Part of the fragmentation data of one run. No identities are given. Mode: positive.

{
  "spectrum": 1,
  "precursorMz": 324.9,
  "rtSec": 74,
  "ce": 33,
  "moz": [163.1,306.2,307.1,289.1,293.0,292.0,280.6,258.2,284.8,164.1,221.2,315.1,262.1,100.1,229.2,290.1,132.1,263.6],
  "intensity": [999,272,249,144,123,109,71,58,47,47,46,41,40,39,36,36,29,26]
}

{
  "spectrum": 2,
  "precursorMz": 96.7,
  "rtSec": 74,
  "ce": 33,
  "moz": [96.9,96.0],
  "intensity": [999,569]
}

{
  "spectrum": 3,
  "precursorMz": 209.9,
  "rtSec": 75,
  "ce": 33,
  "moz": [192.9,174.9],
  "intensity": [999,62]
}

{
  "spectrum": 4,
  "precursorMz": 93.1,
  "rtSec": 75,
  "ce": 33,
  "moz": [92.9,74.9,74.3,83.2,63.9],
  "intensity": [999,253,41,32,6]
}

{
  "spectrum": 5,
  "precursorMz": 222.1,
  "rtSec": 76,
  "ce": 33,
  "moz": [186.8,204.2,169.0,112.9,205.1],
  "intensity": [999,108,106,100,100]
}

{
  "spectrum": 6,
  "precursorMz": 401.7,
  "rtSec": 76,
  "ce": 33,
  "moz": [210.1,205.1,382.5,385.4,384.4,383.4,305.7,240.3,245.4,355.3,169.2,175.1,309.3,215.1,367.0,192.9,198.0,306.6],
  "intensity": [999,387,295,272,221,188,163,129,126,113,110,103,99,98,96,76,68,62]
}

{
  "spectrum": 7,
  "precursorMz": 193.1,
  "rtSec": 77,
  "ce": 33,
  "moz": [174.9,147.0,134.9,136.0,144.0],
  "intensity": [999,58,44,37,21]
}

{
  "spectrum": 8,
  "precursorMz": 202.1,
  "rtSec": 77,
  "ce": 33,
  "moz": [102.0,146.0,61.9],
  "intensity": [999,98,71]
}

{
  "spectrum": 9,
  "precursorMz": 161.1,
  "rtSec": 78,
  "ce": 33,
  "moz": [161.1,117.9,143.1,142.1,146.2,119.0,100.0,159.1,144.1,130.0,131.9,133.1],
  "intensity": [999,62,16,11,10,9,9,8,8,6,6,6]
}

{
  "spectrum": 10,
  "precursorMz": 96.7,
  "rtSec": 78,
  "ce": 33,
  "moz": [96.9,69.0],
  "intensity": [999,5]
}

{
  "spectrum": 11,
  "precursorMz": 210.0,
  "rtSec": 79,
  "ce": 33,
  "moz": [192.9,175.0],
  "intensity": [999,52]
}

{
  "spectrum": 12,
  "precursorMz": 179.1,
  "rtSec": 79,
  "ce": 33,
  "moz": [132.0,133.0,148.0,130.0,161.0,162.1,120.0],
  "intensity": [999,99,88,69,56,49,38]
}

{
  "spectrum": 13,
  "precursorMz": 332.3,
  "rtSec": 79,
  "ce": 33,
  "moz": [314.3,315.4,170.1,152.1],
  "intensity": [999,131,75,62]
}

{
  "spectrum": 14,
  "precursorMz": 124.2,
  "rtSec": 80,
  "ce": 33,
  "moz": [106.8,124.0],
  "intensity": [999,246]
}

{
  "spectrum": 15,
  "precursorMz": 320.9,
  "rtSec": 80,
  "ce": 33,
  "moz": [303.3,302.2,285.2,161.1,187.0,275.1],
  "intensity": [999,218,75,70,60,22]
}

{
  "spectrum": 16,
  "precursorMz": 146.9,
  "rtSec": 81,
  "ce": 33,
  "moz": [129.1,105.9,127.9,147.0,130.1,118.8,101.0,118.0,114.9,71.9,100.0,86.0,101.9,74.9,120.0,73.8,62.0,86.9],
  "intensity": [999,883,705,689,324,258,135,113,75,70,69,47,32,30,24,23,23,22]
}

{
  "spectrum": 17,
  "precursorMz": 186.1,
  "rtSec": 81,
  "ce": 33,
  "moz": [169.0,139.9,168.2],
  "intensity": [999,245,91]
}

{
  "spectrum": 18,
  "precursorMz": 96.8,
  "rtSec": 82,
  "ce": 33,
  "moz": [96.9,95.9],
  "intensity": [999,398]
}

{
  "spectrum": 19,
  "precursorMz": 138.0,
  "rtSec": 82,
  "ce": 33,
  "moz": [121.0],
  "intensity": [999]
}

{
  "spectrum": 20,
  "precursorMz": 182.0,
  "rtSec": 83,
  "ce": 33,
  "moz": [164.9,136.0,134.1],
  "intensity": [999,230,37]
}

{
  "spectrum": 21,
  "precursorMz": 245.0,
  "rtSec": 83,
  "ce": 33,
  "moz": [112.9],
  "intensity": [999]
}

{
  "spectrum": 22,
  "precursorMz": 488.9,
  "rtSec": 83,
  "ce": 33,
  "moz": [245.1,244.4],
  "intensity": [999,116]
}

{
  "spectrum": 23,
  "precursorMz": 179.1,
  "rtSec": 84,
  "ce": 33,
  "moz": [132.0,133.0,161.1,148.1,130.1,162.1,149.9,120.1,134.0,160.1,146.9,145.9],
  "intensity": [999,139,87,83,73,71,47,45,28,21,20,20]
}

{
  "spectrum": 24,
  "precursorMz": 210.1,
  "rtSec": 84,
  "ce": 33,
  "moz": [192.8,178.0,175.0],
  "intensity": [999,70,59]
}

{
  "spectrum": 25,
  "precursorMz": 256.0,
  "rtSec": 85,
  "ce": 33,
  "moz": [239.0],
  "intensity": [999]
}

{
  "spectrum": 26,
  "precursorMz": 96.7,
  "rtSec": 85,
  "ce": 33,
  "moz": [96.9,68.9],
  "intensity": [999,5]
}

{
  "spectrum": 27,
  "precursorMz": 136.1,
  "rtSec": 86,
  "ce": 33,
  "moz": [119.0,136.0,89.0,107.0],
  "intensity": [999,741,146,31]
}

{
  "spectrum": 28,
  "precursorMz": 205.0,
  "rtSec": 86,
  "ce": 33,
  "moz": [188.0,187.2,186.2,170.0,168.9,149.0],
  "intensity": [999,463,221,126,38,21]
}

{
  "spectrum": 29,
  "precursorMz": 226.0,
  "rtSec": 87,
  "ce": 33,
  "moz": [208.8,162.8,142.1,180.1,207.1],
  "intensity": [999,101,50,38,21]
}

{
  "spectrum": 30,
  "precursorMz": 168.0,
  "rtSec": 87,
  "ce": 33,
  "moz": [150.9,125.9,151.9,168.1,134.9],
  "intensity": [999,527,42,38,30]
}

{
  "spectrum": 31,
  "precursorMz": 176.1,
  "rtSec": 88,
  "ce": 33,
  "moz": [129.9,159.0,158.0],
  "intensity": [999,44,31]
}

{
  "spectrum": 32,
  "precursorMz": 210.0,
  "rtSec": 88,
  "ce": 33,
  "moz": [192.8,177.9,175.0,166.0],
  "intensity": [999,116,62,29]
}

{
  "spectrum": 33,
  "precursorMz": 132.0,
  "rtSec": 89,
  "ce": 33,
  "moz": [86.0,132.0,89.8],
  "intensity": [999,49,28]
}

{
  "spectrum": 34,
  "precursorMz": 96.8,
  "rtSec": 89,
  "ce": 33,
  "moz": [97.0,68.0],
  "intensity": [999,7]
}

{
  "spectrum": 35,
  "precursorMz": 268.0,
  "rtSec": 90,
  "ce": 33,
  "moz": [136.0,251.0],
  "intensity": [999,22]
}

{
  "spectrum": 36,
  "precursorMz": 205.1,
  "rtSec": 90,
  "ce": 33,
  "moz": [186.9,186.0,170.1,188.0,169.1,149.0,174.1],
  "intensity": [999,393,273,167,72,50,44]
}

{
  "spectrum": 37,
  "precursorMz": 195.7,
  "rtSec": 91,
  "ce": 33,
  "moz": [163.9,162.9,179.0,177.1,178.1,181.8,168.1],
  "intensity": [999,191,148,83,78,44,27]
}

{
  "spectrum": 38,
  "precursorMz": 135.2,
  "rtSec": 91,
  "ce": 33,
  "moz": [88.9,135.1],
  "intensity": [999,57]
}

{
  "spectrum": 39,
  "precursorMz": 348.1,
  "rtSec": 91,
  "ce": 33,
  "moz": [136.0,330.1,137.1,152.9,152.1,268.2,331.2,119.0],
  "intensity": [999,330,67,65,53,50,38,31]
}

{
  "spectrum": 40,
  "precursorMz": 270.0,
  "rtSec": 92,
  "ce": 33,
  "moz": [135.0,89.0],
  "intensity": [999,22]
}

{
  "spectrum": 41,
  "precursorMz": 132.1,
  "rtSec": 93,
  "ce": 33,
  "moz": [85.9,132.0],
  "intensity": [999,44]
}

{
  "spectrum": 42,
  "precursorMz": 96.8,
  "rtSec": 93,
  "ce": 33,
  "moz": [97.0,96.0],
  "intensity": [999,167]
}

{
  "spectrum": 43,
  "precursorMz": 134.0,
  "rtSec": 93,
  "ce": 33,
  "moz": [88.9,87.9,86.9,85.9,134.2],
  "intensity": [999,370,310,75,39]
}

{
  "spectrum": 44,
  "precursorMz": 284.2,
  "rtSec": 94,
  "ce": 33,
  "moz": [152.0,135.0],
  "intensity": [999,37]
}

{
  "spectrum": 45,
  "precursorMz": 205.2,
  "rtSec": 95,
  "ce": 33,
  "moz": [187.1,186.2,169.9,169.0,188.1,149.0,174.1,87.1,86.0],
  "intensity": [999,567,366,82,72,54,43,34,28]
}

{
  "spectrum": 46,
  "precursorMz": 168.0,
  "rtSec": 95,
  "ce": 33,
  "moz": [151.1,138.0,150.3],
  "intensity": [999,42,41]
}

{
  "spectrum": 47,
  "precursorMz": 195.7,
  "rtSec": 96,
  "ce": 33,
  "moz": [163.9,163.2,178.0,177.1,181.8,179.0,135.0,132.9,134.1,149.2],
  "intensity": [999,392,103,98,56,54,30,26,22,21]
}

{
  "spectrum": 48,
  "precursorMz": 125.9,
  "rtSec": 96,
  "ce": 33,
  "moz": [108.9,125.9],
  "intensity": [999,130]
}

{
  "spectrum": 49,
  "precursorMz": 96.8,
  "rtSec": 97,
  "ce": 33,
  "moz": [96.9,68.6],
  "intensity": [999,11]
}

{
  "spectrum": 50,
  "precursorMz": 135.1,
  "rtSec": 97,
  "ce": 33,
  "moz": [88.9,135.1],
  "intensity": [999,75]
}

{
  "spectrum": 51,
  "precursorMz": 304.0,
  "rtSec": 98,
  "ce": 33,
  "moz": [285.2,286.3,287.0,199.0],
  "intensity": [999,193,165,41]
}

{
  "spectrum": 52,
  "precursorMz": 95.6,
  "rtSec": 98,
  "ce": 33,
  "moz": [95.9,94.9],
  "intensity": [999,833]
}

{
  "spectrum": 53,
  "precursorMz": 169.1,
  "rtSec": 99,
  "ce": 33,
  "moz": [152.0,123.1,151.2,141.0],
  "intensity": [999,256,46,27]
}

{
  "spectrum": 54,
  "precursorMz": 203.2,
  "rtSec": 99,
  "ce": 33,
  "moz": [85.9,185.1,184.2,102.0,186.1],
  "intensity": [999,229,39,23,21]
}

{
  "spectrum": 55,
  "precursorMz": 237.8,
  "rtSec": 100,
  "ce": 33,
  "moz": [213.1,185.2,71.9,147.0,219.3,221.2,214.1,129.1,84.0,220.2,130.1,186.3,228.7,226.3,191.1,229.4,87.9],
  "intensity": [999,513,254,210,86,77,75,73,54,51,48,44,42,29,27,26,23]
}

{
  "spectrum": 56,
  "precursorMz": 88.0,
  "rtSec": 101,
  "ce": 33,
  "moz": [87.9,71.0],
  "intensity": [999,13]
}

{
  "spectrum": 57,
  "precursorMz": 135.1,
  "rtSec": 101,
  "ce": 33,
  "moz": [88.9,135.1],
  "intensity": [999,118]
}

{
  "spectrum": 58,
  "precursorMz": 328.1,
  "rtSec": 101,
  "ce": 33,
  "moz": [148.9,293.0,310.7,131.0,292.2,310.0,166.2],
  "intensity": [999,316,249,199,92,32,22]
}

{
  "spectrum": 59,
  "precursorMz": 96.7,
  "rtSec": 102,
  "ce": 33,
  "moz": [96.9,95.8],
  "intensity": [999,562]
}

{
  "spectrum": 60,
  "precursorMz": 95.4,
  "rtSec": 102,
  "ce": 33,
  "moz": [93.9,92.7,67.0],
  "intensity": [999,108,79]
}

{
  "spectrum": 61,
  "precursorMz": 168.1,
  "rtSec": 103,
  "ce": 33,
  "moz": [150.9,150.2,135.0],
  "intensity": [999,58,31]
}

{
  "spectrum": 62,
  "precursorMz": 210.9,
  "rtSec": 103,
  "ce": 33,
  "moz": [193.0,177.9,174.8,193.9,88.1],
  "intensity": [999,207,65,45,37]
}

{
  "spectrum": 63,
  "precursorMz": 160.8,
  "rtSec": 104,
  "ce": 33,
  "moz": [143.9,107.0,161.1,143.0,132.0,87.9,141.9,129.0,106.0,130.1,133.0,127.8,146.0,118.1,114.9,107.9],
  "intensity": [999,234,159,156,106,100,94,73,65,58,51,31,31,29,27,21]
}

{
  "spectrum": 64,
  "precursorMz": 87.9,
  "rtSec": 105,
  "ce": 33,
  "moz": [88.0,71.0],
  "intensity": [999,9]
}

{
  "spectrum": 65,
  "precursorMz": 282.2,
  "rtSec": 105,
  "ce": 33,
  "moz": [229.0,247.1,136.0,84.9,162.8,246.3,265.1,211.0,264.1,195.0,206.9,145.0,87.9,151.1],
  "intensity": [999,326,240,167,90,88,60,60,54,32,32,30,26,24]
}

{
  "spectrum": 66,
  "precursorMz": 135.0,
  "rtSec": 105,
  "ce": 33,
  "moz": [88.9,135.1],
  "intensity": [999,170]
}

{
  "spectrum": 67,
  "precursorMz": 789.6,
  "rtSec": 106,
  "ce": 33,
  "moz": [732.5,706.6,733.7,707.6,627.6,285.4,746.6,771.6,628.6,747.6,447.4,391.6,758.7,465.4,772.6,609.6,759.6,593.3],
  "intensity": [999,937,296,291,256,188,183,101,101,91,65,61,55,42,37,33,26,24]
}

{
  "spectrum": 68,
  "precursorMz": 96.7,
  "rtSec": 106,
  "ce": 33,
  "moz": [96.9,95.9],
  "intensity": [999,581]
}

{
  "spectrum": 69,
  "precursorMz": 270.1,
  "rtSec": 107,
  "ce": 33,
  "moz": [252.9,251.2,87.9],
  "intensity": [999,39,21]
}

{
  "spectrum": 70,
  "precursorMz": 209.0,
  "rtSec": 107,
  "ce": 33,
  "moz": [192.0,191.4,163.1,134.1,176.0,190.5],
  "intensity": [999,69,36,31,24,21]
}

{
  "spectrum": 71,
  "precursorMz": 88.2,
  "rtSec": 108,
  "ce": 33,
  "moz": [87.8,71.0],
  "intensity": [999,10]
}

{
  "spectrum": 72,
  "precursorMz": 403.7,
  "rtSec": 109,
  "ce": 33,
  "moz": [305.1,233.1,313.7,224.2,386.3,163.0,385.5,315.1,145.1,288.5,359.3,384.4,391.4],
  "intensity": [999,760,406,310,249,137,53,33,32,29,26,22,21]
}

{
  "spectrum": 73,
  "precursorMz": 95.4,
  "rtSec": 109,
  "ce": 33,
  "moz": [67.9],
  "intensity": [999]
}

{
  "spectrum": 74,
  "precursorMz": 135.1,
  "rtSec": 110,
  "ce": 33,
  "moz": [88.9,135.1],
  "intensity": [999,185]
}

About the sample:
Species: Nicotiana tabacum
Material: leaf
Method: LC-MS positive ion mode, Thermo LTQ
Strain: White Burley
Project: M-CMV infected Nicotiana tabacum
